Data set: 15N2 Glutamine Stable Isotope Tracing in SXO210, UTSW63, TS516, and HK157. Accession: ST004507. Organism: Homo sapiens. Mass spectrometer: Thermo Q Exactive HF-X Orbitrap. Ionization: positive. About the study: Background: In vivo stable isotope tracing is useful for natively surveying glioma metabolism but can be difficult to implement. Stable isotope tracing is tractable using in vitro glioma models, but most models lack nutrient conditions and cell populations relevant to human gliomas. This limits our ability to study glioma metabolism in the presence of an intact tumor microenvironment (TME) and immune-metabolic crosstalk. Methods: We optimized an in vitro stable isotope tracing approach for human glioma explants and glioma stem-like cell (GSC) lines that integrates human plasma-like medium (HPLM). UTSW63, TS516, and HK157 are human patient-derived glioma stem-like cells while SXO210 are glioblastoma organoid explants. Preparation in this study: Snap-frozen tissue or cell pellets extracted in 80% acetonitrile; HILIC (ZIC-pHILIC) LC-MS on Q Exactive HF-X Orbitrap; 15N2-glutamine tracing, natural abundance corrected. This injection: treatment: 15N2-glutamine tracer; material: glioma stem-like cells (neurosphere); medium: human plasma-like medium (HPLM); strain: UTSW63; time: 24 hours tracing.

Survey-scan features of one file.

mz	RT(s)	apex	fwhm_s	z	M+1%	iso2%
205.081	593	6.8e4	13	-	-	-
160.060	593	6.5e4	7	-	-	-
258.109	593	5.0e4	13	-	-	-
250.093	593	4.6e4	19	-	-	-
693.893	593	4.4e4	13	-	-	-
605.895	593	4.1e4	18	-	-	-
629.929	593	4.0e4	14	-	-	-
583.902	593	3.6e4	15	-	-	-
223.074	593	3.5e4	14	-	-	-
677.919	593	3.4e4	11	-	-	-
605.923	593	3.3e4	12	-	-	-
508.214	593	3.1e4	13	-	-	-
546.997	593	3.1e4	13	-	-	-
607.946	593	2.8e4	15	-	-	-
126.999	593	2.6e4	9	-	-	-
148.096	593	2.5e4	16	-	-	-
144.023	593	2.5e4	22	-	-	-
328.160	593	2.5e4	8	-	-	-
293.096	594	4.5e5	8	1	10	-
570.997	594	4.0e5	12	1	27	16
589.007	594	3.2e5	13	1	29	19
551.965	594	3.2e5	14	1	8	-
331.053	594	2.5e5	11	1	14	-
589.907	594	1.9e5	14	1	29	25
198.088	594	1.1e5	16	-	-	-
262.049	594	9.6e4	9	-	-	-
235.092	594	6.5e4	9	-	-	-
180.086	594	6.3e4	18	-	-	-
710.033	594	5.9e4	16	-	-	-
510.992	594	5.4e4	13	-	-	-
410.024	594	5.0e4	12	-	-	-
144.065	594	4.9e4	26	-	-	-
627.905	594	4.6e4	13	-	-	-
421.172	594	4.3e4	41	-	-	-
338.341	594	3.9e4	20	-	-	-
286.072	594	3.4e4	11	-	-	-
98.975	594	3.3e4	14	-	-	-
281.050	594	2.4e4	18	-	-	-
427.094	594	2.4e4	15	-	-	-
532.962	596	8.1e4	11	-	-	-
403.130	596	7.7e4	14	-	-	-
1036.963	596	7.7e4	8	1	50	-
1014.994	596	6.9e4	11	-	-	-
120.065	596	5.4e4	12	-	-	-
760.581	596	4.8e4	15	1	47	-
159.076	596	4.6e4	19	-	-	-
687.885	596	4.2e4	14	-	-	-
622.017	596	3.9e4	11	-	-	-
507.788	596	3.6e4	12	-	-	-
575.931	596	3.5e4	14	-	-	-
560.923	596	3.2e4	9	-	-	-
296.101	596	3.2e4	22	-	-	-
268.131	596	3.1e4	33	-	-	-
400.139	596	3.0e4	19	-	-	-
159.112	596	2.6e4	25	-	-	-
573.934	597	2.2e5	15	-	-	-
586.974	597	1.3e5	14	-	-	-
183.061	597	1.3e5	19	-	-	-
671.911	597	8.7e4	14	1	29	-
633.956	597	7.4e4	14	-	-	-
372.099	597	5.3e4	9	-	-	-
348.069	597	4.6e4	8	-	-	-
583.912	597	4.6e4	14	-	-	-
264.090	597	3.7e4	12	-	-	-
405.008	597	3.3e4	5	-	-	-
89.079	597	3.1e4	19	-	-	-
197.053	597	2.5e4	43	-	-	-
266.114	597	2.5e4	14	-	-	-
124.024	597	2.5e4	43	-	-	-
85.076	597	2.4e4	68	-	-	-
221.016	597	2.4e4	23	-	-	-
99.055	598	1.3e5	100	-	-	-
569.923	598	9.1e4	13	-	-	-
627.946	598	8.3e4	13	-	-	-
649.929	598	6.2e4	18	-	-	-
611.902	598	6.1e4	14	-	-	-
238.037	598	5.1e4	8	-	-	-
167.048	598	4.3e4	18	-	-	-
591.980	598	3.1e4	8	-	-	-
709.866	598	2.9e4	13	-	-	-
606.366	598	2.7e4	15	-	-	-
142.034	598	2.6e4	23	-	-	-
199.180	599	7.2e4	56	-	-	-
611.931	599	5.1e4	16	-	-	-
372.070	599	3.7e4	26	-	-	-
216.978	599	3.1e4	42	-	-	-
139.050	599	2.7e4	8	-	-	-
294.876	599	2.7e4	16	-	-	-
322.909	600	5.7e4	26	-	-	-
375.007	600	3.4e4	15	-	-	-
240.039	600	3.1e4	20	-	-	-
140.985	601	1.3e5	40	-	-	-
117.102	601	6.2e4	36	-	-	-
517.903	601	2.3e4	13	-	-	-
79.989	603	8.3e4	29	-	-	-
172.975	603	6.5e4	20	-	-	-
405.198	603	4.5e4	79	-	-	-
250.891	603	2.8e4	20	-	-	-
518.898	603	2.4e4	19	-	-	-
444.030	604	6.0e4	9	-	-	-
369.000	604	5.5e4	14	-	-	-
324.201	604	5.1e4	12	-	-	-
244.932	604	4.3e4	45	-	-	-
168.946	604	3.2e4	9	-	-	-
115.094	604	2.5e4	13	-	-	-
160.901	605	3.5e5	21	-	-	-
126.970	605	1.1e5	46	-	-	-
112.895	605	6.9e4	19	-	-	-
122.078	605	5.1e4	28	-	-	-
400.886	605	2.5e4	12	-	-	-
374.902	606	7.1e4	25	1	20	-
452.879	606	4.5e4	27	-	-	-
260.906	606	4.1e4	43	-	-	-
89.107	606	3.6e4	35	-	-	-
393.946	607	2.9e4	23	-	-	-
390.981	607	2.7e4	70	-	-	-
105.042	607	2.4e4	16	-	-	-
246.890	607	2.4e4	9	-	-	-
80.948	608	1.1e5	20	-	-	-
176.875	608	3.9e4	59	-	-	-
98.919	608	3.9e4	13	-	-	-
82.945	608	3.3e4	22	-	-	-
162.899	610	4.1e4	16	-	-	-
178.986	610	3.6e4	21	-	-	-
78.955	611	2.6e5	81	-	-	-
200.893	611	2.9e4	14	-	-	-
391.910	611	2.9e4	9	-	-	-
390.876	612	5.6e4	28	-	-	-
468.853	612	5.2e4	15	-	-	-
278.902	612	4.6e4	43	-	-	-
146.925	612	3.2e4	23	-	-	-
562.340	612	2.9e4	7	-	-	-
124.058	612	2.8e4	43	-	-	-
196.877	612	2.7e4	20	-	-	-
370.121	612	2.6e4	13	-	-	-
213.123	612	2.4e4	11	-	-	-
72.081	613	1.1e5	67	-	-	-
184.919	613	3.6e4	53	-	-	-
197.053	613	2.7e4	7	-	-	-
141.113	614	1.8e5	10	-	-	-
248.034	614	1.1e5	9	-	-	-
402.990	614	8.7e4	9	-	-	-
203.052	614	5.5e4	33	-	-	-
424.972	614	5.3e4	7	-	-	-
269.076	614	4.8e4	10	-	-	-
432.084	614	4.5e4	19	-	-	-
371.042	615	2.8e5	7	-	-	-
387.016	615	2.4e5	8	-	-	-
393.024	615	1.1e5	7	-	-	-
408.998	615	1.0e5	7	-	-	-
366.031	615	8.8e4	6	-	-	-
653.150	615	6.8e4	6	-	-	-
367.033	615	6.3e4	5	-	-	-
205.154	615	6.3e4	14	-	-	-
675.133	615	6.1e4	6	-	-	-
691.105	615	4.9e4	5	-	-	-
145.097	615	4.8e4	15	-	-	-
245.076	615	4.4e4	7	-	-	-
372.039	615	4.1e4	7	-	-	-
314.145	615	4.0e4	25	-	-	-
343.169	615	3.9e4	6	-	-	-
361.017	615	3.9e4	13	-	-	-
85.762	615	3.0e4	6	-	-	-
151.115	615	2.5e4	15	-	-	-
102.055	617	2.3e5	12	-	-	-
538.165	617	1.8e5	6	-	-	-
287.086	617	1.4e5	9	-	-	-
350.057	617	1.0e5	9	-	-	-
381.008	617	9.2e4	9	-	-	-
232.060	617	5.1e4	9	-	-	-
158.044	617	4.5e4	8	-	-	-
270.953	617	3.7e4	13	-	-	-
635.134	617	3.2e4	7	-	-	-
628.380	617	3.0e4	13	-	-	-
175.118	617	2.8e4	8	-	-	-
631.168	618	4.0e5	6	1	34	-
149.057	618	2.0e5	9	-	-	-
346.047	618	1.4e5	9	-	-	-
484.983	618	1.2e5	6	-	-	-
85.041	618	1.1e5	8	-	-	-
224.818	618	1.0e5	12	-	-	-
190.107	618	9.1e4	16	-	-	-
403.131	618	8.3e4	14	-	-	-
241.081	618	5.8e4	12	-	-	-
506.964	618	4.3e4	5	-	-	-
81.768	618	4.2e4	6	-	-	-
85.028	618	3.3e4	20	-	-	-
322.076	618	3.3e4	20	-	-	-
834.061	618	2.9e4	8	-	-	-
224.127	618	2.8e4	14	-	-	-
404.175	618	2.4e4	41	-	-	-
142.938	619	4.0e5	3	-	-	-
331.053	619	3.6e5	6	-	-	-
285.068	619	2.3e5	8	-	-	-
136.061	619	2.0e5	10	-	-	-
301.042	619	1.0e5	8	-	-	-
469.009	619	1.0e5	7	-	-	-
198.088	619	9.6e4	14	-	-	-
75.056	619	7.4e4	10	-	-	-
131.046	619	6.9e4	12	-	-	-
445.026	619	6.0e4	7	-	-	-
378.056	619	5.9e4	10	-	-	-
363.150	619	4.8e4	9	-	-	-
478.975	619	4.8e4	6	-	-	-
149.070	619	4.3e4	23	-	-	-
173.092	619	4.3e4	9	-	-	-
500.957	619	4.2e4	5	-	-	-
193.133	619	3.1e4	9	-	-	-
169.133	619	2.8e4	95	-	-	-
77.620	619	2.7e4	13	-	-	-
103.052	619	2.6e4	9	-	-	-
157.133	619	2.5e4	71	-	-	-
185.056	619	2.5e4	10	-	-	-
184.073	620	3.4e5	14	1	8	-
447.027	620	2.5e5	7	-	-	-
463.001	620	2.0e5	6	-	-	-
193.001	620	1.2e5	218	-	-	-
356.074	620	1.0e5	9	-	-	-
582.950	620	9.8e4	6	-	-	-
88.039	620	9.7e4	8	-	-	-
180.086	620	6.7e4	13	-	-	-
136.096	620	6.1e4	20	-	-	-
249.071	620	5.4e4	7	-	-	-
209.012	620	5.3e4	21	-	-	-
147.076	620	4.5e4	25	-	-	-
448.025	620	4.4e4	7	-	-	-
345.086	620	4.3e4	22	-	-	-
167.996	620	3.8e4	23	-	-	-
837.053	620	3.8e4	10	-	-	-
115.050	620	3.5e4	8	-	-	-
113.059	620	3.0e4	25	-	-	-
238.852	620	2.9e4	12	-	-	-
281.050	620	2.7e4	10	-	-	-
250.037	620	2.5e4	8	-	-	-
239.027	620	2.4e4	12	-	-	-
164.920	621	3.9e5	7	-	-	-
213.098	621	1.9e5	12	-	-	-
309.087	621	1.5e5	14	-	-	-
205.081	621	1.2e5	9	-	-	-
247.092	621	1.2e5	5	-	-	-
74.097	621	9.1e4	7	-	-	-
450.992	621	6.6e4	6	-	-	-
444.030	621	6.5e4	9	-	-	-
280.857	621	4.9e4	5	-	-	-
217.081	621	4.5e4	13	-	-	-
262.050	621	4.4e4	8	-	-	-
381.149	621	4.2e4	5	-	-	-
206.066	621	3.7e4	20	-	-	-
760.582	621	3.6e4	14	-	-	-
556.713	621	3.3e4	6	-	-	-
73.274	621	3.2e4	5	-	-	-
338.341	621	3.2e4	10	-	-	-
93.070	621	2.6e4	6	-	-	-
296.101	621	2.5e4	16	-	-	-
174.886	622	2.7e5	7	-	-	-
294.834	622	2.5e5	7	-	-	-
210.079	622	2.4e5	14	-	-	-
398.809	622	2.0e5	7	-	-	-
414.783	622	2.0e5	5	-	-	-
300.843	622	1.7e5	8	-	-	-
114.055	622	1.2e5	7	-	-	-
220.915	622	8.6e4	6	-	-	-
518.758	622	8.0e4	5	-	-	-
224.819	622	7.7e4	7	-	-	-
144.982	622	7.3e4	66	-	-	-
183.964	622	6.9e4	6	-	-	-
204.097	622	6.7e4	8	-	-	-
310.200	622	6.5e4	15	-	-	-
177.086	622	6.1e4	13	-	-	-
73.273	622	6.1e4	5	-	-	-
420.791	622	5.9e4	6	-	-	-
231.062	622	5.8e4	16	-	-	-
356.838	622	5.8e4	6	-	-	-
534.733	622	5.7e4	5	-	-	-
322.824	622	5.2e4	9	-	-	-
144.065	622	5.0e4	13	-	-	-
264.883	622	5.0e4	5	-	-	-
144.934	622	4.9e4	7	-	-	-
269.098	622	4.8e4	17	-	-	-
258.109	622	4.7e4	9	-	-	-
472.973	622	4.0e4	6	-	-	-
488.947	622	3.9e4	6	-	-	-
290.268	622	3.6e4	36	-	-	-
198.866	622	3.1e4	12	-	-	-
307.025	622	3.0e4	19	-	-	-
159.112	622	2.5e4	30	-	-	-
186.033	624	4.1e5	43	-	-	-
382.836	624	1.2e5	6	-	-	-
284.869	624	8.2e4	8	-	-	-
316.816	624	8.0e4	8	-	-	-
257.931	624	5.7e4	5	-	-	-
358.872	624	5.7e4	9	-	-	-
194.997	624	4.7e4	44	-	-	-
340.864	624	4.4e4	5	-	-	-
220.886	624	3.8e4	8	-	-	-
176.884	624	3.7e4	7	-	-	-
627.937	624	3.4e4	6	-	-	-
72.044	624	2.7e4	9	-	-	-
180.894	625	4.8e5	10	-	-	-
196.868	625	2.2e5	10	-	-	-
262.896	625	6.3e4	5	-	-	-
429.011	625	5.9e4	9	-	-	-
317.083	625	5.8e4	9	-	-	-
134.044	625	5.6e4	14	-	-	-
338.798	625	4.9e4	9	-	-	-
254.979	625	4.7e4	43	-	-	-
374.845	625	4.6e4	12	-	-	-
212.841	625	4.1e4	10	-	-	-
278.870	625	3.6e4	8	-	-	-
224.062	625	2.7e4	9	-	-	-
182.892	626	4.0e4	9	-	-	-
329.037	626	3.9e4	7	-	-	-
204.912	626	2.5e4	5	-	-	-
141.113	627	1.8e5	183	-	-	-
313.063	627	3.8e4	9	-	-	-
112.895	629	6.2e4	43	-	-	-
367.990	629	2.4e4	7	-	-	-
107.966	631	2.4e4	7	-	-	-
390.981	632	3.9e4	19	-	-	-
78.955	633	2.7e5	8	-	-	-
311.133	633	2.7e4	49	-	-	-
338.882	634	6.2e4	83	-	-	-
164.929	634	4.1e4	20	-	-	-
98.984	634	2.9e4	12	-	-	-
118.065	634	2.7e4	21	-	-	-
104.992	635	1.0e5	135	-	-	-
122.083	635	9.9e4	18	-	-	-
142.948	635	8.2e4	33	-	-	-
90.074	635	4.4e4	20	-	-	-
484.827	635	2.5e4	22	-	-	-
160.901	637	3.7e5	114	-	-	-
78.955	637	2.9e5	9	-	-	-
322.909	637	5.5e4	70	-	-	-
244.932	637	3.7e4	38	-	-	-
304.898	638	7.1e4	107	-	-	-
260.906	639	4.5e4	28	-	-	-
252.048	639	3.4e4	13	-	-	-
107.085	639	2.6e4	20	-	-	-
115.086	639	2.5e4	11	-	-	-
353.025	640	1.3e5	109	-	-	-
294.876	640	3.3e4	25	-	-	-
276.961	640	2.5e4	23	-	-	-
566.880	640	2.4e4	14	-	-	-
265.111	641	2.7e5	48	1	12	-
398.849	641	3.9e4	23	-	-	-
742.198	641	3.5e4	13	1	76	-
506.956	642	2.1e5	16	-	-	-
485.970	642	1.4e5	14	1	13	-
528.925	642	1.2e5	12	1	30	22
486.967	642	3.2e4	12	-	-	-
563.946	642	2.8e4	12	-	-	-
523.926	642	2.5e4	13	-	-	-
131.046	642	2.5e4	13	-	-	-
506.943	644	3.4e5	13	1	25	18
544.912	644	6.6e4	15	-	-	-
550.920	644	5.0e4	11	-	-	-
176.875	644	4.6e4	55	-	-	-
550.907	644	2.7e4	7	-	-	-
303.902	644	2.5e4	36	-	-	-
547.969	645	1.2e5	15	1	41	22
528.938	645	9.2e4	15	-	-	-
522.929	645	7.6e4	14	-	-	-
544.898	645	4.3e4	15	-	-	-
97.028	645	4.2e4	13	-	-	-
175.143	645	3.6e4	18	-	-	-
169.001	645	2.4e4	31	-	-	-
403.131	646	2.4e4	19	-	-	-
502.000	647	7.6e4	14	1	34	-
566.893	647	4.0e4	15	-	-	-
328.160	647	2.4e4	39	-	-	-
124.085	649	3.5e4	23	-	-	-
509.003	649	3.3e4	26	-	-	-
507.955	649	2.9e4	15	-	-	-
103.061	649	2.9e4	12	-	-	-
146.980	649	2.5e4	32	-	-	-
508.998	651	2.6e4	13	-	-	-
309.093	651	2.5e4	18	-	-	-
381.077	651	2.4e4	46	-	-	-
236.997	652	2.6e5	11	-	-	-
258.979	652	8.7e4	11	-	-	-
215.015	652	7.6e4	12	-	-	-
484.987	652	5.5e4	13	-	-	-
144.047	652	5.2e4	35	-	-	-
297.005	652	5.0e4	13	-	-	-
290.927	652	3.5e4	8	-	-	-
505.959	652	3.5e4	14	-	-	-
149.059	652	2.9e4	22	-	-	-
301.042	652	2.8e4	12	-	-	-
312.979	652	2.6e4	7	-	-	-
252.971	653	1.8e5	12	-	-	-
140.001	653	8.5e4	33	-	-	-
200.058	653	4.9e4	22	-	-	-
268.945	653	3.8e4	14	-	-	-
275.023	653	3.3e4	13	-	-	-
274.040	653	2.9e4	13	-	-	-
356.944	653	2.8e4	19	-	-	-
274.953	654	8.4e4	13	-	-	-
156.980	654	7.4e4	47	-	-	-
116.107	654	2.5e4	20	-	-	-
483.989	655	6.1e4	15	-	-	-
